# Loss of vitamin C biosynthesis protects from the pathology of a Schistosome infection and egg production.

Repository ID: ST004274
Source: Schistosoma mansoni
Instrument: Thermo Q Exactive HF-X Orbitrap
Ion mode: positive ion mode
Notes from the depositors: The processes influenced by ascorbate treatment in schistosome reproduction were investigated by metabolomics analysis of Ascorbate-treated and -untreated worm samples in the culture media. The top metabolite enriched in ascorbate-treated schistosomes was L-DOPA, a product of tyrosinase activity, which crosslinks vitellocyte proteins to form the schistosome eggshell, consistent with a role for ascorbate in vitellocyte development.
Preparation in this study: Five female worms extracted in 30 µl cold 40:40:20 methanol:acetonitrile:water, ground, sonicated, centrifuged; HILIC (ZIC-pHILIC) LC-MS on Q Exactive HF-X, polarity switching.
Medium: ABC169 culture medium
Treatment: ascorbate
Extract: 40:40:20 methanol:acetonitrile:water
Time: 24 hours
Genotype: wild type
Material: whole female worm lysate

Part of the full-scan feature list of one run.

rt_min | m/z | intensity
1.21 | 132.101 | 7.9e6
1.21 | 706.536 | 6.8e6
1.21 | 744.588 | 5.8e6
1.21 | 485.357 | 5.3e6
1.21 | 772.619 | 4.4e6
1.21 | 316.221 | 3.9e6
1.21 | 768.553 | 3.9e6
1.21 | 86.950 | 3.7e6
1.21 | 127.123 | 3.1e6
1.21 | 814.630 | 3.1e6
1.21 | 142.122 | 2.4e6
1.21 | 772.583 | 2.4e6
1.21 | 720.552 | 2.1e6
1.21 | 302.159 | 2.0e6
1.23 | 288.289 | 9.4e6
1.23 | 746.604 | 7.5e6
1.23 | 216.122 | 5.6e6
1.23 | 746.568 | 5.4e6
1.23 | 794.569 | 2.7e6
1.23 | 754.536 | 2.5e6
1.23 | 792.588 | 2.0e6
1.25 | 734.568 | 8.4e6
1.25 | 166.089 | 3.4e6
1.25 | 166.088 | 3.0e6
1.25 | 520.331 | 2.9e6
1.25 | 255.158 | 2.6e6
1.25 | 186.112 | 2.5e6
1.27 | 701.557 | 1.4e7
1.27 | 432.279 | 6.2e6
1.27 | 184.073 | 5.7e6
1.27 | 122.096 | 5.7e6
1.27 | 476.305 | 4.8e6
1.27 | 156.138 | 4.7e6
1.27 | 729.590 | 4.3e6
1.27 | 783.635 | 3.6e6
1.27 | 675.543 | 3.5e6
1.27 | 768.588 | 3.4e6
1.27 | 755.605 | 2.6e6
1.27 | 781.620 | 2.5e6
1.27 | 146.117 | 2.4e6
1.27 | 757.621 | 2.3e6
1.27 | 564.357 | 2.3e6
1.27 | 170.117 | 2.2e6
1.27 | 244.154 | 1.9e6
1.29 | 166.086 | 3.4e8
1.29 | 524.370 | 1.6e8
1.29 | 128.107 | 9.6e7
1.29 | 230.247 | 2.1e7
1.29 | 550.386 | 2.1e7
1.29 | 216.195 | 1.8e7
1.29 | 140.107 | 1.8e7
1.29 | 258.279 | 1.4e7
1.29 | 544.338 | 1.0e7
1.29 | 552.401 | 6.7e6
1.29 | 548.369 | 6.7e6
1.29 | 508.375 | 6.6e6
1.29 | 572.370 | 5.8e6
1.29 | 388.253 | 5.5e6
1.29 | 480.344 | 5.4e6
1.29 | 344.227 | 5.4e6
1.29 | 578.417 | 4.9e6
1.29 | 608.463 | 4.5e6
1.29 | 510.354 | 4.4e6
1.29 | 279.170 | 3.7e6
1.29 | 568.338 | 3.5e6
1.29 | 570.355 | 3.5e6
1.29 | 436.354 | 3.1e6
1.29 | 546.354 | 2.9e6
1.29 | 606.448 | 2.7e6
1.29 | 203.138 | 2.7e6
1.29 | 165.031 | 2.3e6
1.29 | 576.400 | 2.2e6
1.29 | 120.080 | 2.2e6
1.29 | 580.433 | 2.1e6
1.29 | 239.148 | 2.0e6
1.29 | 245.185 | 2.0e6
1.31 | 496.339 | 1.4e8
1.31 | 522.354 | 3.1e7
1.31 | 138.055 | 2.0e7
1.31 | 207.112 | 1.6e7
1.31 | 583.322 | 1.2e7
1.31 | 335.105 | 9.0e6
1.31 | 341.304 | 8.8e6
1.31 | 438.297 | 8.0e6
1.31 | 160.042 | 7.9e6
1.31 | 482.323 | 7.0e6
1.31 | 601.334 | 6.3e6
1.31 | 111.117 | 6.2e6
1.31 | 520.340 | 5.9e6
1.31 | 172.133 | 5.6e6
1.31 | 302.195 | 4.7e6
1.31 | 176.070 | 4.2e6
1.31 | 195.122 | 3.3e6
1.31 | 114.091 | 3.0e6
1.31 | 464.312 | 2.3e6
1.31 | 508.339 | 2.2e6
1.34 | 104.070 | 5.5e6
1.36 | 235.118 | 2.2e6
1.38 | 123.055 | 2.2e7
1.42 | 118.086 | 1.1e7
1.42 | 83.060 | 4.6e6
1.42 | 105.070 | 3.9e6
1.42 | 134.117 | 2.4e6
1.42 | 171.112 | 2.1e6
1.44 | 123.055 | 2.5e7
1.70 | 118.086 | 6.9e7
1.80 | 123.055 | 2.7e7
1.80 | 83.060 | 4.8e6
1.86 | 118.086 | 2.0e8
1.86 | 123.055 | 3.3e7
1.87 | 138.054 | 2.2e6
1.89 | 128.107 | 5.5e7
1.91 | 74.060 | 2.7e6
1.93 | 88.075 | 2.0e6
1.95 | 118.086 | 2.1e8
1.95 | 128.107 | 6.0e7
1.95 | 212.095 | 1.4e7
1.95 | 216.195 | 3.6e6
1.99 | 127.123 | 3.0e6
1.99 | 86.096 | 2.7e6
1.99 | 74.096 | 2.6e6
2.08 | 118.086 | 2.0e8
2.24 | 132.102 | 4.1e6
2.24 | 146.980 | 4.0e6
2.24 | 104.107 | 3.6e6
2.37 | 123.055 | 2.8e7
2.37 | 127.123 | 2.8e6
2.39 | 79.990 | 2.1e6
2.44 | 119.090 | 4.1e6
2.46 | 124.087 | 1.0e7
2.56 | 140.068 | 5.3e6
2.56 | 156.042 | 3.6e6
2.56 | 127.123 | 3.3e6
2.62 | 123.055 | 3.3e7
2.65 | 123.055 | 6.8e7
2.65 | 144.982 | 2.3e7
2.65 | 243.206 | 8.8e6
2.69 | 124.087 | 1.9e7
2.71 | 282.279 | 6.1e7
2.71 | 300.289 | 4.7e7
2.71 | 272.185 | 1.6e7
2.71 | 230.247 | 8.7e6
2.71 | 701.557 | 4.6e6
2.71 | 120.081 | 2.2e6
2.73 | 280.263 | 1.1e7
2.73 | 298.273 | 9.4e6
2.73 | 208.154 | 6.5e6
2.73 | 242.283 | 2.0e6
2.75 | 123.055 | 2.2e8
2.75 | 131.118 | 2.6e7
2.75 | 202.180 | 1.7e7
2.75 | 86.096 | 1.5e7
2.75 | 395.398 | 9.1e6
2.75 | 552.401 | 3.7e6
2.75 | 1019.701 | 3.5e6
2.75 | 578.416 | 2.8e6
2.75 | 572.369 | 2.3e6
2.75 | 721.584 | 2.2e6
2.75 | 268.263 | 2.1e6
2.77 | 123.055 | 2.3e8
2.77 | 496.339 | 1.7e8
2.77 | 118.086 | 1.6e8
2.77 | 524.370 | 1.2e8
2.77 | 522.354 | 2.8e7
2.77 | 550.385 | 1.3e7
2.77 | 544.338 | 6.9e6
2.77 | 482.359 | 6.1e6
2.77 | 548.370 | 5.7e6
2.77 | 520.339 | 5.1e6
2.77 | 510.354 | 4.3e6
2.77 | 480.344 | 4.0e6
2.77 | 508.375 | 4.0e6
2.77 | 330.336 | 3.2e6
2.77 | 245.185 | 3.1e6
2.77 | 343.295 | 3.0e6
2.77 | 279.170 | 3.0e6
2.77 | 546.353 | 2.7e6
2.77 | 991.670 | 2.6e6
2.77 | 326.378 | 2.5e6
2.77 | 510.391 | 2.3e6
2.77 | 147.076 | 2.3e6
2.77 | 570.354 | 2.1e6
2.77 | 360.362 | 2.0e6
2.77 | 184.073 | 2.0e6
2.79 | 438.297 | 1.4e7
2.79 | 482.323 | 1.3e7
2.79 | 466.328 | 6.0e6
2.79 | 464.312 | 4.0e6
2.79 | 328.138 | 3.7e6
2.79 | 508.339 | 2.6e6
2.79 | 454.292 | 2.5e6
2.79 | 468.307 | 1.9e6
2.82 | 166.086 | 1.0e7
2.86 | 235.119 | 5.0e7
2.88 | 118.086 | 2.3e8
2.90 | 83.060 | 4.4e6
2.92 | 118.086 | 2.8e8
2.92 | 212.095 | 1.5e7
2.94 | 104.107 | 4.7e6
2.97 | 166.086 | 5.0e6
2.99 | 118.086 | 3.2e8
2.99 | 140.068 | 6.2e6
2.99 | 144.982 | 3.0e6
2.99 | 127.123 | 2.6e6
3.01 | 156.042 | 5.7e6
3.07 | 118.086 | 3.5e8
3.07 | 132.101 | 2.3e6
3.11 | 212.095 | 1.6e7
3.11 | 118.110 | 2.0e6
3.13 | 119.090 | 2.0e7
3.20 | 332.330 | 1.3e7
3.22 | 118.086 | 3.9e8
3.22 | 186.221 | 2.2e7
3.22 | 79.990 | 2.4e6
3.26 | 118.084 | 2.4e6
3.26 | 302.304 | 2.0e6
3.30 | 166.086 | 4.6e6
3.32 | 118.086 | 4.4e8
3.32 | 74.096 | 3.8e6
3.32 | 272.294 | 3.4e6
3.34 | 284.331 | 3.0e7
3.34 | 127.123 | 4.2e6
3.34 | 178.122 | 2.8e6
3.34 | 104.107 | 2.7e6
3.35 | 583.322 | 3.1e6
3.35 | 341.304 | 2.4e6
3.35 | 355.062 | 2.0e6
3.39 | 304.299 | 1.8e7
3.39 | 244.263 | 6.3e6
3.39 | 285.334 | 3.3e6
3.41 | 118.086 | 3.1e8
3.41 | 235.165 | 1.2e7
3.45 | 118.086 | 3.3e8
3.60 | 166.086 | 3.4e6
3.66 | 118.086 | 1.7e8
3.76 | 202.180 | 9.9e7
3.76 | 83.060 | 8.4e6
3.76 | 118.122 | 2.8e6
3.77 | 118.062 | 2.1e6
3.81 | 102.091 | 2.0e6
3.83 | 118.086 | 3.2e8
3.83 | 83.060 | 7.0e6
3.83 | 86.096 | 2.4e6
3.89 | 140.068 | 9.6e6
3.91 | 118.086 | 2.0e8
3.93 | 150.112 | 2.7e7
3.99 | 118.086 | 3.2e8
4.06 | 118.086 | 4.1e8
4.06 | 206.117 | 1.4e7
4.08 | 119.089 | 2.2e7
4.08 | 268.104 | 1.6e7
4.08 | 136.062 | 7.7e6
4.10 | 118.083 | 2.1e6
4.14 | 118.086 | 3.2e8
4.20 | 134.117 | 5.2e6
4.22 | 83.060 | 8.0e6
4.25 | 118.086 | 5.1e8
4.25 | 119.089 | 2.9e7
4.25 | 140.068 | 2.0e7
4.25 | 235.165 | 9.3e6
4.25 | 114.066 | 9.2e6
4.25 | 176.139 | 2.8e6
4.29 | 118.086 | 3.0e8
4.37 | 114.066 | 5.0e6
4.43 | 137.045 | 2.2e6
4.45 | 118.086 | 3.2e8
4.46 | 118.086 | 4.2e8
4.46 | 176.139 | 2.0e6
4.50 | 118.086 | 3.3e8
4.54 | 118.086 | 1.9e8
4.58 | 74.096 | 6.3e6
4.58 | 176.139 | 5.4e6
4.64 | 118.086 | 3.9e8
4.71 | 137.046 | 1.1e7
4.73 | 118.062 | 3.8e6
4.73 | 118.110 | 3.6e6
4.79 | 118.086 | 1.0e9
4.79 | 120.081 | 5.1e6
4.87 | 156.042 | 4.7e7
4.87 | 118.062 | 6.6e6
4.90 | 140.068 | 7.4e7
4.90 | 119.089 | 7.1e7
4.90 | 103.054 | 3.9e6
4.92 | 118.110 | 8.2e6
4.98 | 257.147 | 6.8e7
4.98 | 132.102 | 3.9e7
4.98 | 83.060 | 1.1e7
5.00 | 118.086 | 2.0e9
5.00 | 166.086 | 1.2e8
5.00 | 176.139 | 8.0e6
5.04 | 235.165 | 1.3e8
5.04 | 132.102 | 6.6e7
5.04 | 86.096 | 1.4e7
5.04 | 118.092 | 3.0e6
5.06 | 119.083 | 3.1e6
5.08 | 118.086 | 1.8e9
5.08 | 140.068 | 7.6e7
5.13 | 118.086 | 2.1e9
5.17 | 86.096 | 3.4e7
5.19 | 118.086 | 2.6e9
5.19 | 140.068 | 1.2e8
5.19 | 257.147 | 7.9e7
5.19 | 156.042 | 7.0e7
5.19 | 273.120 | 1.6e7
5.23 | 165.050 | 2.9e6
5.25 | 118.109 | 1.3e7
5.25 | 258.150 | 5.6e6
5.25 | 491.304 | 2.4e6
5.28 | 117.749 | 2.1e6
5.30 | 118.086 | 3.5e9
5.30 | 132.102 | 1.6e8
5.30 | 156.042 | 7.0e7
5.30 | 86.096 | 4.5e7
5.30 | 158.040 | 2.8e6
5.32 | 119.083 | 6.1e6
5.32 | 352.243 | 4.3e6
5.38 | 118.086 | 3.8e9
5.38 | 119.089 | 2.1e8
5.38 | 225.418 | 2.1e6
5.44 | 118.086 | 3.4e9
5.44 | 235.165 | 3.9e8
5.44 | 119.089 | 1.8e8
5.45 | 137.045 | 2.6e6
5.47 | 239.105 | 8.1e7
5.47 | 235.173 | 3.0e6
5.49 | 118.086 | 2.3e9
5.49 | 132.102 | 1.0e8
5.51 | 86.096 | 3.5e7
5.51 | 133.031 | 4.2e6
5.53 | 150.058 | 3.5e7
5.53 | 353.116 | 7.8e6
5.57 | 239.098 | 4.2e6
5.59 | 239.037 | 4.3e6
5.60 | 181.028 | 2.7e6
5.62 | 239.175 | 6.7e6
5.62 | 239.039 | 5.4e6
5.62 | 239.085 | 2.6e6
5.64 | 261.087 | 4.6e7
5.64 | 298.153 | 5.2e6
5.66 | 239.106 | 2.2e9
5.66 | 277.061 | 3.2e7
5.66 | 499.185 | 1.8e7
5.66 | 975.382 | 2.5e6
5.68 | 118.086 | 2.0e8
5.68 | 715.301 | 1.2e7
5.68 | 737.283 | 7.9e6
5.68 | 515.159 | 4.5e6
5.68 | 356.184 | 3.3e6
5.68 | 953.399 | 2.8e6
5.68 | 131.117 | 2.1e6
5.70 | 477.204 | 3.2e8
5.70 | 297.158 | 1.1e7
5.70 | 239.036 | 9.4e6
5.70 | 240.105 | 7.2e6
5.70 | 240.103 | 5.2e6
5.70 | 262.091 | 2.9e6
5.70 | 239.094 | 2.4e6
5.72 | 239.116 | 7.2e6
5.74 | 239.111 | 3.0e7
5.74 | 239.113 | 1.9e7
5.74 | 239.038 | 6.4e6
5.74 | 477.220 | 4.2e6
5.74 | 477.213 | 2.4e6
5.74 | 240.114 | 2.0e6
5.77 | 188.070 | 8.2e6
5.77 | 139.050 | 2.9e6
5.79 | 450.192 | 2.2e6
5.79 | 482.190 | 2.0e6
5.81 | 116.070 | 7.5e7
5.81 | 112.050 | 1.0e7
5.81 | 205.097 | 7.5e6
5.83 | 244.092 | 3.7e6
5.83 | 118.084 | 1.9e6
5.85 | 188.070 | 7.7e6
5.87 | 212.095 | 1.2e8
5.87 | 152.056 | 3.1e7
5.87 | 354.168 | 1.3e7
5.87 | 122.081 | 5.2e6
5.87 | 104.070 | 3.0e6
5.89 | 118.086 | 2.8e8
5.89 | 70.065 | 1.9e7
5.91 | 116.071 | 4.3e8
5.96 | 70.065 | 3.4e7
5.96 | 258.109 | 4.3e6
5.98 | 70.065 | 4.1e7
5.98 | 250.050 | 2.8e6
5.98 | 327.157 | 2.7e6
6.00 | 116.071 | 8.6e8
6.04 | 118.086 | 1.6e8
6.08 | 117.074 | 5.3e7
6.08 | 353.115 | 3.8e6
6.12 | 117.074 | 5.9e7
6.12 | 116.077 | 2.7e6
6.15 | 116.071 | 9.8e8
6.15 | 118.086 | 1.1e8
6.17 | 70.065 | 5.4e7
6.17 | 72.081 | 1.0e7
6.21 | 118.086 | 1.4e8
6.21 | 358.226 | 2.1e6
6.21 | 152.056 | 2.1e6
